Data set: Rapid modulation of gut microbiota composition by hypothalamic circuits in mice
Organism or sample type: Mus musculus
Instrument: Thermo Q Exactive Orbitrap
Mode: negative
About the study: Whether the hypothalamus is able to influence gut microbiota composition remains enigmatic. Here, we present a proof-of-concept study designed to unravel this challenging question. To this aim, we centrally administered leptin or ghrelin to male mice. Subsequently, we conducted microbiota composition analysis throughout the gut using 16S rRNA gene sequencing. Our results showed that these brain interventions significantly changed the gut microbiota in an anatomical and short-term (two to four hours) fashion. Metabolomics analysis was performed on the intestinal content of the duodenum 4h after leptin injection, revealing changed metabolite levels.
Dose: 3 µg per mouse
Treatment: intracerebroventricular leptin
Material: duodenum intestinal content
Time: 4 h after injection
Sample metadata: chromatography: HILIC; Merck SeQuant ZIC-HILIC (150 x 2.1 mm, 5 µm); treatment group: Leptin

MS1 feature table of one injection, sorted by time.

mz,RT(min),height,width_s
269.1086,9.02,3.7e5,10
330.1673,9.02,1.9e5,10
445.2668,9.02,1.7e5,39
398.1523,9.02,9.3e4,13
387.1711,9.07,2.6e5,20
394.1756,9.07,1.9e5,20
301.0961,9.12,7.6e5,10
348.1602,9.12,6.1e5,13
217.1198,9.12,5.8e5,10
384.1368,9.12,5.6e5,13
467.2278,9.12,5.1e5,16
458.2622,9.12,4.8e5,13
428.2516,9.12,4.1e5,13
431.2513,9.12,4.0e5,16
288.9751,9.12,4.0e5,20
494.2382,9.12,4.0e5,13
514.2847,9.12,3.9e5,32
389.1678,9.12,3.5e5,13
248.1141,9.12,2.9e5,16
356.1579,9.12,2.8e5,13
284.0905,9.12,2.8e5,16
328.1879,9.12,2.6e5,16
421.2094,9.12,2.5e5,16
303.0930,9.12,2.4e5,10
320.1384,9.12,2.4e5,16
464.2282,9.12,2.1e5,19
381.2145,9.12,1.9e5,13
469.2240,9.12,1.7e5,16
465.2122,9.12,1.4e5,23
455.1734,9.12,1.2e5,29
538.2647,9.12,1.2e5,26
389.2466,9.12,1.0e5,19
502.2883,9.12,1.0e5,19
496.2340,9.12,1.0e5,16
322.1355,9.12,8.3e4,13
80.9556,9.12,5.5e4,26
527.0494,9.18,8.3e5,13
308.1382,9.18,7.2e5,19
272.1614,9.18,5.9e5,26
275.0537,9.18,5.7e5,13
228.0108,9.18,4.8e5,29
208.9864,9.18,2.6e5,32
599.3407,9.18,2.5e5,13
132.9555,9.18,2.4e5,16
484.2775,9.18,2.3e5,13
134.8959,9.18,2.3e5,19
407.2070,9.18,2.2e5,19
371.2303,9.18,1.8e5,23
230.0074,9.18,1.7e5,16
223.9005,9.18,1.7e5,42
401.2043,9.18,1.6e5,13
185.0940,9.18,1.5e5,19
294.0287,9.18,1.1e5,26
84.9766,9.18,9.9e4,32
136.0346,9.18,8.7e4,23
164.0132,9.18,7.3e4,19
544.2986,9.18,6.6e4,26
501.2120,9.18,6.5e4,19
185.0230,9.23,3.6e5,19
80.9776,9.23,3.1e5,19
597.3251,9.23,2.6e5,13
153.8698,9.23,2.2e5,13
557.2944,9.23,2.1e5,19
92.9287,9.23,1.9e5,16
192.0387,9.23,1.6e5,10
94.9259,9.23,1.5e5,19
187.0203,9.23,9.5e4,42
201.8028,9.28,8.2e5,13
221.9033,9.28,6.5e5,42
71.0139,9.28,5.3e5,26
317.0646,9.28,4.8e5,13
500.2720,9.28,4.7e5,22
193.8163,9.28,4.1e5,19
284.1615,9.28,3.8e5,19
149.0466,9.28,3.5e5,92
91.0275,9.28,3.3e5,77
329.1831,9.28,2.9e5,16
365.1593,9.28,2.2e5,16
200.9555,9.28,2.0e5,42
142.9997,9.28,1.9e5,74
207.8373,9.28,1.8e5,13
340.1461,9.28,1.7e5,35
329.1467,9.28,1.6e5,16
198.8091,9.28,1.3e5,23
319.0615,9.28,1.2e5,26
205.8403,9.28,1.2e5,22
419.1966,9.28,9.4e4,32
177.9140,9.28,9.0e4,19
96.9705,9.28,8.4e4,52
177.0299,9.28,7.5e4,32
369.2142,9.28,7.2e4,16
88.9886,9.28,7.1e4,86
416.2234,9.28,5.8e4,19
259.8160,9.34,7.0e5,23
242.0521,9.34,6.2e5,13
355.1988,9.34,2.9e5,19
119.0362,9.34,2.9e5,32
194.9889,9.34,2.1e5,13
83.0256,9.34,1.8e5,99
327.0936,9.34,1.4e5,13
256.8219,9.34,1.2e5,29
168.9821,9.34,1.0e5,35
96.0099,9.34,9.7e4,109
530.2820,9.34,9.3e4,19
442.2678,9.34,9.2e4,16
68.9958,9.39,4.9e5,16
86.0001,9.39,4.4e5,115
354.1616,9.39,3.4e5,13
133.0101,9.39,2.7e5,48
295.1066,9.39,2.6e5,13
218.0674,9.39,2.4e5,13
160.8361,9.39,1.5e5,39
162.8330,9.39,1.5e5,29
399.2251,9.39,1.4e5,19
258.8189,9.39,1.2e5,16
91.9909,9.39,8.6e4,48
585.3255,9.39,8.2e4,58
339.1525,9.39,7.7e4,35
209.0609,9.39,7.1e4,13
139.0049,9.39,6.4e4,73
125.9301,9.39,4.0e4,19
209.0673,9.45,8.1e5,19
258.1093,9.45,7.7e5,19
165.0349,9.45,7.4e5,13
189.8589,9.45,5.7e5,19
134.8663,9.45,5.3e5,64
245.9843,9.45,4.6e5,22
314.1721,9.45,2.9e5,16
135.9721,9.45,2.2e5,51
255.0722,9.45,2.1e5,16
417.2357,9.45,1.9e5,26
294.0862,9.45,1.9e5,16
488.2721,9.45,1.8e5,32
453.2122,9.45,1.7e5,26
91.0146,9.45,1.4e5,16
230.9986,9.45,1.3e5,134
303.1755,9.45,1.1e5,55
159.8798,9.45,1.1e5,26
90.9932,9.45,1.0e5,42
253.8267,9.45,9.1e4,29
191.8560,9.45,8.6e4,23
499.2886,9.45,8.4e4,29
185.8666,9.45,8.0e4,13
321.1054,9.45,7.5e4,13
459.2640,9.45,5.6e4,19
180.9006,9.45,5.5e4,13
409.1862,9.50,6.4e5,16
223.0860,9.50,4.2e5,19
444.2464,9.50,3.2e5,23
459.2462,9.50,2.8e5,29
169.0517,9.50,2.8e5,65
375.1703,9.50,2.5e5,13
299.0984,9.50,2.4e5,13
279.0986,9.50,2.4e5,10
136.8643,9.50,2.3e5,64
411.1828,9.50,2.2e5,16
513.0704,9.50,2.2e5,35
225.0832,9.50,1.5e5,26
524.2489,9.50,1.0e5,13
436.2054,9.50,9.0e4,16
213.1252,9.50,6.3e4,48
138.8613,9.50,6.2e4,48
162.9834,9.50,5.5e4,57
330.1672,9.55,7.2e5,35
289.0693,9.55,3.8e5,13
146.0834,9.55,2.6e5,16
267.1115,9.55,1.2e5,13
512.2704,9.55,8.9e4,23
316.0887,9.55,8.1e4,19
495.2223,9.55,7.4e4,29
131.0725,9.55,7.2e4,86
116.9085,9.55,6.3e4,19
144.9930,9.55,5.9e4,80
63.9926,9.55,5.8e4,64
124.0164,9.55,5.6e4,70
196.0551,9.55,4.3e4,23
555.3163,9.55,3.8e4,26
208.9352,9.61,7.8e5,13
254.0154,9.61,7.5e5,32
128.9343,9.61,7.0e5,89
130.9585,9.61,5.7e5,19
338.1489,9.61,5.6e5,39
68.9958,9.61,4.7e5,26
316.1515,9.61,4.5e5,13
145.0154,9.61,3.7e5,58
414.2357,9.61,3.3e5,13
210.9322,9.61,2.6e5,13
320.1287,9.61,2.6e5,19
326.0948,9.61,2.6e5,26
344.1830,9.61,2.5e5,16
172.9588,9.61,2.4e5,29
138.9718,9.61,2.2e5,29
210.9839,9.61,2.0e5,42
248.9218,9.61,1.9e5,26
191.0205,9.61,1.9e5,64
336.1566,9.61,1.8e5,10
255.0576,9.61,1.7e5,10
361.1551,9.61,1.7e5,32
393.1910,9.61,1.5e5,16
147.0310,9.61,1.4e5,68
